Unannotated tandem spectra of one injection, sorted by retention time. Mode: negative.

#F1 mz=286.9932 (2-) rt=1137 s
strong (>30%): 286.993
medium (5-30%): 217.547 236.995 266.984
weak (<5%): 52.661 56.106 60.942 60.945 92.094 93.681 117.324 126.608 136.376 143.816 217.513 226.992 247.001 301.720

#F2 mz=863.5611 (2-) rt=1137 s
strong (>30%): 60.943 98.267 106.879 119.741 213.014 234.608 348.602 701.347 736.781

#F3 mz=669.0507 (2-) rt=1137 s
strong (>30%): 60.940 298.182 301.710 669.048
medium (5-30%): 58.732 61.058 98.796 184.671 237.625

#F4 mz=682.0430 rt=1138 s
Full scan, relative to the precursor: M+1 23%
strong (>30%): 213.014 453.033 682.043
medium (5-30%): 143.011 215.901 650.056
weak (<5%): 92.995 239.011 301.706 383.031 387.028 526.770 542.329 649.048

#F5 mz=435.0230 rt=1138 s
strong (>30%): 435.023
weak (<5%): 60.947 60.950 78.958 152.995 174.956 215.858 215.890 215.919 306.999 327.005 347.014 395.009 415.019

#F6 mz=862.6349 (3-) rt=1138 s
strong (>30%): 218.637
medium (5-30%): 276.390 435.019 488.429 541.834 1686.828

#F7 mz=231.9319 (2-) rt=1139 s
strong (>30%): 99.925 115.920 116.928 127.870 142.944 143.951 175.941 181.897 186.934 187.942
medium (5-30%): 58.715 60.595 61.120 62.978 67.580 75.627 84.938 85.945 100.933 113.940 128.877 129.936 137.897 140.718 141.935 144.923 147.946 159.860 160.044 176.360 183.894 185.950 191.683 204.884 218.925 218.964

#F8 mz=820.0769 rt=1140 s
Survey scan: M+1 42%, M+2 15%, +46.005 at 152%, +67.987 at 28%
strong (>30%): 215.190 215.217 820.074
medium (5-30%): 160.857 432.191 538.124

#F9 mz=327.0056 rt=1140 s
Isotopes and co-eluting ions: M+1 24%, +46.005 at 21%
strong (>30%): 327.005
medium (5-30%): 286.992 307.001
weak (<5%): 218.948 250.958 301.699

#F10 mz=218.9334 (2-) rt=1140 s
strong (>30%): 61.987 127.869 129.867 142.897 159.893 160.842 161.856 170.987 174.989 175.037 178.993 184.877 198.981 199.000 201.835 201.879 202.887
medium (5-30%): 60.591 128.870 172.883 186.888 190.992

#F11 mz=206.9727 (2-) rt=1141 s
strong (>30%): 118.992 162.982
medium (5-30%): 75.002 125.872 127.870 159.859 162.839 163.847 164.895 174.861 206.972 215.559
weak (<5%): 126.873 157.863 166.992 215.532

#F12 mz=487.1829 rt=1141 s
strong (>30%): 73.040 218.883 259.107 487.182
medium (5-30%): 229.866 332.672 354.065 434.921

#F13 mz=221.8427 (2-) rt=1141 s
strong (>30%): 221.843
weak (<5%): 161.894 162.839 176.836 184.877 186.873 202.887 203.832 204.884 218.976 219.846

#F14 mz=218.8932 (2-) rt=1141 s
strong (>30%): 60.942 61.987 127.869 129.867 158.893 160.841 170.987 174.990 175.037 178.992 198.982 199.000 201.835 202.887
medium (5-30%): 60.945 105.186 108.197 128.870 157.883 159.893 161.857 166.865 182.897 184.876 190.991

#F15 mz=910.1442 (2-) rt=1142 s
strong (>30%): 65.449 65.804 108.394 238.179 609.414 617.405 702.606 798.043 910.156

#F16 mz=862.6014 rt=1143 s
strong (>30%): 218.076
medium (5-30%): 75.953 213.014 234.204 273.980

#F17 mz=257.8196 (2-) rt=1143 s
strong (>30%): 219.846 221.842
weak (<5%): 203.832 257.820

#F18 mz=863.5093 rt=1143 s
strong (>30%): 213.015 218.123
medium (5-30%): 123.023 233.902 347.818 400.919 622.673

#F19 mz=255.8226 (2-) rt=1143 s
strong (>30%): 219.845
weak (<5%): 201.834 217.850

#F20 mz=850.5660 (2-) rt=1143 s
strong (>30%): 165.080 255.233 293.092 301.708 327.233 475.487 701.613 813.561 1035.440 1430.007
medium (5-30%): 170.770 319.560 340.625

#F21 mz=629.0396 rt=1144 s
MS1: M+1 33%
strong (>30%): 629.040
medium (5-30%): 216.746
weak (<5%): 226.129 327.001 481.008 501.012 504.023 511.619 609.038

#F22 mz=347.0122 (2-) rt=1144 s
strong (>30%): 347.011
medium (5-30%): 219.073 307.001 327.006
weak (<5%): 56.201 59.256 60.591 68.312 75.926 82.695 101.729 102.067 114.752 118.072 169.709 175.579 197.453 221.511 259.017 286.993

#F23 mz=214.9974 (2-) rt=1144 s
strong (>30%): 125.872
medium (5-30%): 126.880 157.863 166.993 182.859 194.987 214.994 219.064
weak (<5%): 60.590 78.918 122.893 128.995 153.127 159.042 170.871 195.005 197.119

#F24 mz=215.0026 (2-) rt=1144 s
strong (>30%): 125.872
medium (5-30%): 126.880 157.863 182.859 194.987
weak (<5%): 60.589 122.893 128.995 166.993 170.870 186.898 195.005 219.056

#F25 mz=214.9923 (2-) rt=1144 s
strong (>30%): 125.872 157.863
medium (5-30%): 122.894 126.881 166.993 182.859 194.987 214.994 219.046
weak (<5%): 60.589 78.918 153.128 159.042 170.872 186.898 195.005 197.118

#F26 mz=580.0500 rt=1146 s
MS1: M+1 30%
strong (>30%): 580.050
medium (5-30%): 367.036
weak (<5%): 60.927 60.930 82.872 215.036 215.063 301.703 328.931 347.027 465.703 491.046 497.668 524.801 559.035 560.043

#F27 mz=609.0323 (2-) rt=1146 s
strong (>30%): 609.032
medium (5-30%): 60.945 215.002 215.033 215.068 215.094 301.656
weak (<5%): 57.614 59.538 60.942 122.651 143.923 148.841 161.905 179.521 481.011 521.021 596.279

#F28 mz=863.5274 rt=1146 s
strong (>30%): 213.014 219.076
medium (5-30%): 90.961 267.777 279.831 638.932 648.621 658.888 803.138

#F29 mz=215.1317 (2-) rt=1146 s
strong (>30%): 125.872
medium (5-30%): 126.880 157.863 182.860 194.987 219.059
weak (<5%): 122.893 159.042 166.992 170.870 215.129

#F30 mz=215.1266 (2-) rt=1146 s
strong (>30%): 125.872 157.863
medium (5-30%): 126.880 182.859 194.987 219.053
weak (<5%): 78.918 122.893 159.043 166.993 170.871 186.897 197.119 215.129

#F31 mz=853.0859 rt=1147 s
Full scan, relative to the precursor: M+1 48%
strong (>30%): 853.087
medium (5-30%): 60.942 91.873 180.926 213.014 702.394

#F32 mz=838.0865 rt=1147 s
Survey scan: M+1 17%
strong (>30%): 60.942 301.708 578.088 702.365 838.080
medium (5-30%): 99.098 212.824 251.218 310.261 453.557

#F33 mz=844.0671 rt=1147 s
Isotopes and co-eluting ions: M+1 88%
strong (>30%): 60.944 540.226 702.796 702.920

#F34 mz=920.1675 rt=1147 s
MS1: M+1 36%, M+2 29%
strong (>30%): 217.251
medium (5-30%): 122.086 152.817

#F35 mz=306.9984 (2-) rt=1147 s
strong (>30%): 306.999
medium (5-30%): 217.233 286.993
weak (<5%): 60.658 82.147 96.959 139.700 143.953 193.929 214.928 217.258 266.984 301.663 305.005 310.995

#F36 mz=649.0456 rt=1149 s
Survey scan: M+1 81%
strong (>30%): 649.046
medium (5-30%): 435.023
weak (<5%): 60.943 213.016 292.304 327.008 347.015 367.019 387.026 434.020 481.005 521.018 580.052 629.042

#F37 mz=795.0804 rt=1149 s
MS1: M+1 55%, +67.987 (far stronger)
strong (>30%): 60.943 702.960 795.069
medium (5-30%): 83.946 133.165 196.134 215.214 235.002 348.332 395.133

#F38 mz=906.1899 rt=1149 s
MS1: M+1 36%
strong (>30%): 126.003 370.292 474.987 514.877 582.250 702.529

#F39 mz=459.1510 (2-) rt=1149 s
strong (>30%): 215.712 245.091
medium (5-30%): 60.783 459.152
weak (<5%): 62.202 83.183 101.622 104.835 269.854

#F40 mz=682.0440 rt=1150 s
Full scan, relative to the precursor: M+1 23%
strong (>30%): 213.015 215.898 453.033 682.043
medium (5-30%): 92.995 143.011 229.010 239.011 650.049
weak (<5%): 54.004 164.196 421.161

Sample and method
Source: Danio rerio
Acquired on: Thermo Q Exactive HF-X Orbitrap
Study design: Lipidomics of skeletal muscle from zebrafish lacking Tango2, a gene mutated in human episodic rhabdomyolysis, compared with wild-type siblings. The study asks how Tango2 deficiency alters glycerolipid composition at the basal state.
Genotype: tango2 mutant
Material: muscle
Method: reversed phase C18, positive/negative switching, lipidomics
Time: 4 weeks
Sample: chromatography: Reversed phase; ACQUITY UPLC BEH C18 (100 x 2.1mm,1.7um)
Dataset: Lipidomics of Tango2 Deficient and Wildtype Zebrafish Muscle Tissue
